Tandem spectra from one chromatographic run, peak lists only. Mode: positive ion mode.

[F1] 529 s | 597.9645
strong (>30%): 173.1532 269.7177 231.1951 243.1778 233.1762 115.1126
medium (5-30%): 270.2218 117.0913 141.1149 299.2392 241.2080 327.7590 214.1592 356.7854 251.1802 595.4730 463.3720 175.1342 397.2946 301.7182 472.3236 174.1532

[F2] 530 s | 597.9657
strong (>30%): 173.1541 269.7194 298.7401 233.1745 115.1121
medium (5-30%): 289.2393 231.1951 174.1542 117.0911 327.7625 175.1329 214.1557 243.1757 272.6969 299.2447 141.1122 270.2231 356.7820 330.2354 241.1993 369.2541 349.2568

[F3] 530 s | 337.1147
strong (>30%): 169.1891 327.9153 291.8883 319.2997

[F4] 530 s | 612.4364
strong (>30%): 608.9458 609.4484 609.9498 612.4274
medium (5-30%): 610.4496 173.1535 600.9340 601.4373 272.1992 600.4340 115.1125 243.1758 214.1543

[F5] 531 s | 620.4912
strong (>30%): 617.4374 611.9695 173.1499 617.9305 618.4307 117.0902 618.3823 618.9147 600.4352 616.9312 608.9026 617.2728
medium (5-30%): 615.1136 617.8060 618.3052 115.1129 259.2072 612.4203 298.7349 309.2051 116.1197 342.2395

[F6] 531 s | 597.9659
strong (>30%): 173.1539 269.7188 115.1118 233.1739 298.7399 231.1963
medium (5-30%): 117.0914 327.7599 328.2608 270.2211 272.1968 214.1540 243.1737 289.2383 301.2162 291.2177 141.1130 356.7806 251.1853 241.1992 301.7224 299.2425

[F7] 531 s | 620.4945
strong (>30%): 617.9383 616.9368 617.4304 618.4307 611.9673 173.1524
medium (5-30%): 231.1954 618.9437 612.4691 117.0889 613.4738 617.2853 617.8657 559.4200 347.2814 115.1141 299.2506 313.1939 321.7593 338.2123 524.3939 365.1360

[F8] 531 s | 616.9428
strong (>30%): 616.9336 608.4174
medium (5-30%): 608.9273 613.9296 613.4451 614.4738 612.4636 365.1375 612.9392 177.0890 611.9759 609.4210 233.1082 396.2808 173.1552 307.0947 561.3591 570.8386 604.9452 614.1415 226.9510 251.1691

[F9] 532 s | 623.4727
strong (>30%): 620.9839 621.4855 620.4828
medium (5-30%): 620.9154 612.4694 619.9117 115.1102 620.4123 298.7384 611.9722 231.1930 597.9580 269.7178 129.9909 579.2868 289.2362 328.2610 416.2071 571.4420 174.1566 613.4541 618.1395

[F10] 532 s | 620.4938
strong (>30%): 620.4856
medium (5-30%): 617.4331 612.4676 173.1551 617.9360 115.1111 611.9700 616.9322 618.4336 608.4185 618.9148 609.4124
weak (<5%): 271.1391 512.3358 320.7581 251.1630 339.2297 423.3274 116.1134 338.2380 163.0066 174.1619

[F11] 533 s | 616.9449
strong (>30%): 608.4229 613.9274 173.1513 613.4247 611.9838 608.9191 231.1926 289.1335 609.9285 614.4075 115.1085 597.9536 609.4193 417.8313 612.4680 614.4679 613.9838 251.1612 271.1296
medium (5-30%): 117.0905 597.1566 163.0092

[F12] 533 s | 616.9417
strong (>30%): 616.9325
medium (5-30%): 608.4220 613.4291 173.1538 611.9683 609.9202 608.9225 612.4727 117.0887 280.1805 338.7206
weak (<5%): 107.9684 115.1110 231.1949 365.1372 405.3258 598.4515 277.9257 233.1961 445.2452 226.9530 272.1885

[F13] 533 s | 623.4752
strong (>30%): 620.4839 620.9852 621.4850
medium (5-30%): 611.9706 619.9025 620.4130 597.9540 619.4118 612.4629 173.1545 620.9178 115.1125 231.1965 620.3573
weak (<5%): 287.1489 621.1449 366.2853 600.4139 612.9726 618.4622 598.4539 117.0912

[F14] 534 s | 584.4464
strong (>30%): 584.4379
medium (5-30%): 173.1552 269.7146 463.3548 115.1120 298.7520 301.2313 580.7517 141.1130 177.1074 225.0738 251.1785 447.8937 582.3999 423.8303 443.3234 580.9290 582.9162 101.0948 129.9886 231.1928 233.1786

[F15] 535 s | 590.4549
strong (>30%): 173.1528 291.2171 231.1944 175.1320 117.0907
medium (5-30%): 233.1781 115.1114 407.3001 174.1538 232.1948 349.2598 588.4177 176.1383 203.1635 159.1421 523.3820 289.2333 587.4182 587.7341 408.3151 586.9148 231.1543

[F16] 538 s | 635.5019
strong (>30%): 627.4705 626.9703 627.9825 629.4558 173.1553 338.1060 435.9117 233.0777 445.7840 291.2058 356.7798 408.0178 632.4462 117.0876 221.1420 308.2488 385.8190 522.2242 528.9334 115.1081 632.3985 223.0591

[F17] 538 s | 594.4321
strong (>30%): 591.9459 591.4416 592.4486
medium (5-30%): 231.1987 269.7203 115.1118 173.1551 234.1777 117.0884 289.2377 356.7758 389.1219 584.1488 299.2361 341.2081 270.2272 587.5703 359.2145 474.3477 573.8950 252.8815 291.2152

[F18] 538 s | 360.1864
strong (>30%): 163.0761 105.0337
medium (5-30%): 164.0762 278.0748 358.3684 165.0843 334.9003 107.9675

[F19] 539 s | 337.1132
strong (>30%): 319.2994 109.0286 99.0621 291.0699 200.9586 215.1575

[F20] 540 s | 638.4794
strong (>30%): 635.4888 635.9905 636.4896
medium (5-30%): 627.4788 626.9753 173.1527 117.0912 231.1948 115.1124 269.7219 629.4614 629.9680
weak (<5%): 627.9778 298.7402 628.4725 116.1147

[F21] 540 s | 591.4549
strong (>30%): 173.1543 588.4159 115.1108 231.1907 298.7519 507.8243 117.0956 589.4011 583.4183 270.2141 568.9301 283.1569 214.9593 291.8948 141.1102 145.1157 187.0893 232.1982 528.3709 587.0448 269.7209 330.2303

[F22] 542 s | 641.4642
strong (>30%): 637.9682 638.4681 638.9700
medium (5-30%): 639.4736 173.1541 630.4600 629.9579
weak (<5%): 629.4490 214.1565 301.2203

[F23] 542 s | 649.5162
strong (>30%): 337.1037 645.9602 646.9560 637.9374 646.4486 639.4581 338.0987 117.0899 173.1516
medium (5-30%): 647.7247 223.8854 459.7528 638.4427 641.9887 123.9472 338.2175 647.4539 226.9507 466.3389 645.2982 143.0730 235.1007

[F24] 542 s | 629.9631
strong (>30%): 626.9731 627.4792 173.1536 627.9786 117.0910 231.1953 115.1106 233.1745
medium (5-30%): 243.1758 269.7157 298.7393 289.2343 175.1304 214.1554 299.2432 328.2610 301.7217 174.1548 626.4727 261.2087 234.1824 241.2028

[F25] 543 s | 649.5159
strong (>30%): 646.4513 645.9556 646.9642 337.1064 647.4514 647.9529
medium (5-30%): 626.9630 107.9683 637.9451 640.9868 173.1519 367.1418 627.3737 646.1292 578.2723 234.0773 524.0748 135.0070 621.2337 637.4521 217.1833 388.8199

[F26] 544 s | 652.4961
strong (>30%): 649.5045 650.0042 650.5102
medium (5-30%): 337.1056 648.9396 338.1142 649.4341 173.1548 649.9244 626.9821 627.4734 642.0005 640.9880 191.0395 592.8154 115.1128 643.2841
weak (<5%): 129.9817 233.1778 291.2091 327.7602 342.1907

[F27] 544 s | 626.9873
strong (>30%): 173.1541 115.1114 269.7197 231.1957 298.7407 233.1747
medium (5-30%): 117.0910 356.7824 289.2371 327.7624 175.1337 299.2412 243.1768 214.1531 328.2600 270.2203 272.1971 174.1556 357.2812 241.1979 291.2153 301.2196

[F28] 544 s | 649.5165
strong (>30%): 646.9474 646.4535 645.9496 337.1039 647.4564
medium (5-30%): 173.1525 637.4491 174.1544 637.9292 117.0910 338.1006 647.3146 289.2359 640.9927 647.9672 115.1111 330.1764 165.0997 396.7715 247.0427 271.1336 633.1237

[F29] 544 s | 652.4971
strong (>30%): 650.0024 649.5032 650.5059
medium (5-30%): 337.1030 649.4363 640.9901 648.9260 233.1718 173.1509 650.4224 365.1348 338.0988 645.7878 371.2408 429.3368
weak (<5%): 299.2402 647.5068 649.9301 145.9673 312.7488 377.2060 650.5965

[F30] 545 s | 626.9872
strong (>30%): 173.1541 115.1117 231.1962 298.7408 269.7212 233.1758
medium (5-30%): 327.7614 214.1552 117.0914 272.1980 289.2379 356.7819 241.2008 175.1329 243.1763 330.2396 328.2606 301.2169 299.2430 347.2813 270.2211 159.1379

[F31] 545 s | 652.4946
strong (>30%): 649.5045 650.0073 650.5103
medium (5-30%): 648.9332 337.1047 649.4362 641.4930 640.9902 173.1539 115.1130 627.9802 650.4325 649.9319 231.1966 627.4737 641.9896
weak (<5%): 298.7393 401.8171 626.9825 269.7146 526.3581 648.8806

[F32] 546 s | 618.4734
strong (>30%): 173.1548 233.1740 117.0903 231.1966 175.1336
medium (5-30%): 115.1113 615.9316 349.2584 616.4388 174.1562 291.2153 289.2359 407.3022 232.1949 581.4233 350.2628 291.7336 261.2007 523.3839 616.9370 561.4113 289.2021

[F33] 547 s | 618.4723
strong (>30%): 173.1546 231.1953 117.0906 349.2606 115.1108 291.2168 233.1736 175.1329
medium (5-30%): 289.2336 174.1556 203.1659 116.1171 465.3426 615.9321 616.4384 232.1998 618.4672 408.2969 616.9372 328.2613 407.3008 231.1607

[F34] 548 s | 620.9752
strong (>30%): 620.9708 233.1734 175.1310 173.1531 231.1913 115.1116
medium (5-30%): 291.2107 407.2995 116.1149 261.2012 174.1578 231.1607 544.8593 349.2591 618.9695 117.0901 357.2746 581.4188 232.1944 271.2319 159.1398 204.1536

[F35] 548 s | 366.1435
strong (>30%): 366.1399
medium (5-30%): 227.9647 252.8801 335.6653 105.0367 243.1073

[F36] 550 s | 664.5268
strong (>30%): 311.2932 656.5024 173.1557 549.8728 356.7895 229.0433 265.1076 442.7878 599.9724 620.7981 115.1171 337.1016 414.1409 617.4293 125.1364 159.1385 214.9624 369.2669 466.8434 493.3883 661.9032 661.9595

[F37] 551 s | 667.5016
strong (>30%): 667.4921 665.0144 664.5094 665.5127
medium (5-30%): 115.1101 655.9924 482.3754 656.4945 173.1559 117.0909 349.2545 469.5025 665.2513 175.1403 658.4705 115.0767 299.7429 270.2217 299.2493 308.2388 309.8465 657.5142

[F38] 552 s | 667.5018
strong (>30%): 664.5103 665.0100 665.5154
medium (5-30%): 656.4960 115.1122 655.9940 173.1528 656.9918 269.7202
weak (<5%): 298.7441 231.1945 175.1331

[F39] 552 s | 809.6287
strong (>30%): 283.2646 173.1557 117.0888 174.1856 806.4504 289.2351 281.2460 499.4132 807.5538 177.1077 241.2125 640.9376 804.2895 466.3700 662.9428 805.0621 807.9784 801.6022 283.1876 459.7447 107.9603 119.0952

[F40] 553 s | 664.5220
strong (>30%): 655.9985 173.1539 656.4981 115.1114 656.9999 117.0901
medium (5-30%): 658.4725 658.9741 269.7191 175.1315 233.1724 657.5049 659.4791 231.1964 255.1581 291.2136 174.1557 298.7442 299.2459 357.2906 429.2836 292.2194

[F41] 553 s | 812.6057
strong (>30%): 810.6139 809.6154 812.5942 810.1202 173.1556
medium (5-30%): 233.1713 809.5107 115.1129 231.1968 174.1573 795.5562 234.1688 803.3587 345.7640 353.2048 482.8729 805.8796 808.9472 810.8414 108.8586 429.1311 503.3596

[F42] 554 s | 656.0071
strong (>30%): 173.1526 231.1948 298.7439 327.7632 115.1110 269.7190 117.0916 175.1365
medium (5-30%): 270.2187 233.1734 405.3229 299.2378 328.2608 357.2853 388.2773 308.2440 243.1737 115.0751 289.2377 301.2093 359.2725 482.3605

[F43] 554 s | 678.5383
strong (>30%): 365.1349 337.1094
medium (5-30%): 675.4691 115.1100 366.1382 626.5031 657.0143 675.9671 676.4792 377.8204 612.4304 666.4556 674.9739 675.3416 330.9826 464.3040 676.9773 281.2435 481.2098 574.3544 670.0098 173.1505

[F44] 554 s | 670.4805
strong (>30%): 666.9894 667.4893 667.9908
medium (5-30%): 668.4929 658.9771 272.1931

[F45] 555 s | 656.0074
strong (>30%): 655.9977 173.1539
medium (5-30%): 231.1978 269.7190 115.1118 117.0905 233.1769 327.7621 298.7403 289.2377 174.1562 291.2151 328.2653 356.7807 385.8033 232.1961 347.2800 243.1758 214.1558 175.1338 290.2260 330.2375

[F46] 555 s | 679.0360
strong (>30%): 679.0280 337.1059 365.1353 677.4542
medium (5-30%): 366.1434 338.1116 675.4719 675.9831 676.4767 199.1677 674.9644 173.1590 277.0616 209.2211 301.2178 551.3288 676.1481 508.9304 101.0969 255.2316 442.2863 641.4911

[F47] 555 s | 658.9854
strong (>30%): 655.9959 656.4973 173.1532 658.9756 269.7206
medium (5-30%): 231.1943 657.0004 117.0896 233.1754 298.7378 289.2336 243.1791 301.2198 115.1124 214.1567 299.2427 405.3199 232.1984 328.2621 356.7846 175.1319 357.2871

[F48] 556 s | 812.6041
strong (>30%): 810.1137 809.6142 810.6211 812.5944
medium (5-30%): 173.1508 117.0928 809.9431 115.1138 311.2163 298.7361 231.1928 337.1019 809.9034 262.2057 235.1831 429.2913 669.9730 481.8746 639.3276 793.9032 795.5453 808.6140

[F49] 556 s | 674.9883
strong (>30%): 365.1390 337.1032 672.4890 671.4713 670.9717
medium (5-30%): 173.1551 666.4604 672.0465 667.9612 670.0159 671.9742 291.2299 371.9771 173.1140 176.0693 311.2970 348.9397 671.5806 607.4175 341.7720 378.2999 461.2847

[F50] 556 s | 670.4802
strong (>30%): 667.4904 666.9894 667.9917
medium (5-30%): 668.4922 173.1542 115.1126 658.9749
weak (<5%): 214.1547

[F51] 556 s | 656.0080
strong (>30%): 173.1534 231.1947 298.7408 233.1745 115.1113 117.0913 269.7192
medium (5-30%): 174.1562 327.7612 214.1514 232.2025 175.1329 289.2361 356.7808 270.2173 299.2391 385.8028 347.2789 301.2216 405.3193 234.1782 330.2354

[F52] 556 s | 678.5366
strong (>30%): 678.5290 674.9698 675.9739 337.1040 675.4777
medium (5-30%): 365.1358 676.4788 255.2330 366.1384 231.2015 173.1532 676.9854 284.8147 675.8690 398.7823 670.0250 670.5167 117.0903 174.1556 471.3565 675.7759 309.2118

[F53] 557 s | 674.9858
strong (>30%): 674.9766 670.9689
medium (5-30%): 671.4708 365.1321 173.1513 671.9759 672.4810 673.4819 233.1766 337.1046 667.4520 670.0085 666.9645 656.0106 178.0932 231.1895 115.1123 312.7509 283.2745 338.1064 637.4006 657.0112

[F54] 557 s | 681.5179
strong (>30%): 678.5253 679.0277 365.1363 679.5309 337.1064
medium (5-30%): 173.1551 115.1129 175.1367 107.9664 679.4536 677.9612 670.5226 117.0926 670.0161 678.9551 677.6068 678.8214 215.0296 656.4907 231.1948 269.7212 612.4749

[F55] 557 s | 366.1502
strong (>30%): 107.0923 364.2818 300.0217 151.0894 327.1886 129.9849

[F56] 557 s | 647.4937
strong (>30%): 173.1525 115.1107 644.9584 233.1731 231.1955 645.4591
medium (5-30%): 349.2556 175.1343 645.9623 232.2008 117.0911 291.2141 174.1572 289.2405 337.1062 643.9772 159.1378 647.4852 262.1959 291.2502 465.3386 484.3639

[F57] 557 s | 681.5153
strong (>30%): 678.5251 679.0273 679.5282 681.5058
medium (5-30%): 365.1335 678.4595 677.9590 679.4589 670.0153 312.7578 678.9653 289.2428 337.1027 173.1546 255.2319 233.1831 670.5123 679.2979 338.1126
weak (<5%): 655.9995

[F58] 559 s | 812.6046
strong (>30%): 810.1134 809.6146 812.5959 810.6187 173.1539
medium (5-30%): 115.1109 669.5117 231.1936 669.4634 365.1388 233.1745 371.2296 117.0929 670.4836 803.5831 810.5203 115.0753 214.1570 802.1170 366.1434 619.4295 175.1330

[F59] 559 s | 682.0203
strong (>30%): 679.0297 678.5259 679.5269
medium (5-30%): 365.1365 678.4549 337.1059 680.0255 115.1112 255.2345 670.5219 677.9480 366.1417 656.9872 655.9969 173.1521 658.5015 679.4606 338.1054 297.2799 678.1813
weak (<5%): 515.7886 639.2120

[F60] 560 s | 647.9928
strong (>30%): 173.1542 337.1015 115.1128 233.1758 117.0938 289.2361 175.1312 231.1965 644.9483 523.3792 291.2178 349.2593 465.3419
medium (5-30%): 232.1936 176.1422 249.2040 407.3000 189.1513 645.4586 203.1635 214.1648 231.1577

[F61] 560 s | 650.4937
strong (>30%): 337.1077 650.4911 173.1513 175.1354 174.1572 115.1106
medium (5-30%): 117.0910 349.2608 233.1752 231.1943 475.2757 176.1433 175.1631 321.2393 370.2615 232.1865 647.4849 203.1683 358.0267 261.2217 604.8726 99.0801

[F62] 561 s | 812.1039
strong (>30%): 809.6135 810.1162 812.0930
medium (5-30%): 173.1536 115.1119 117.0906 807.9811 802.0918 175.1328 371.2354 269.7233
weak (<5%): 233.1789 809.5021 145.1232 809.0983 214.1531 801.5945

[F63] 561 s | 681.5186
strong (>30%): 678.5254 679.0285 365.1365 337.1067 679.5296
medium (5-30%): 678.4587 678.9621 233.1706 173.1533 476.3467 338.1029 670.0226 675.4816 249.1412 318.8348 414.3316 677.6019 107.9649 510.0255 619.6898 233.0811 335.2502

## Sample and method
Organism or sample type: Homo sapiens
Acquired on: maXis
Material: skin swab
Study: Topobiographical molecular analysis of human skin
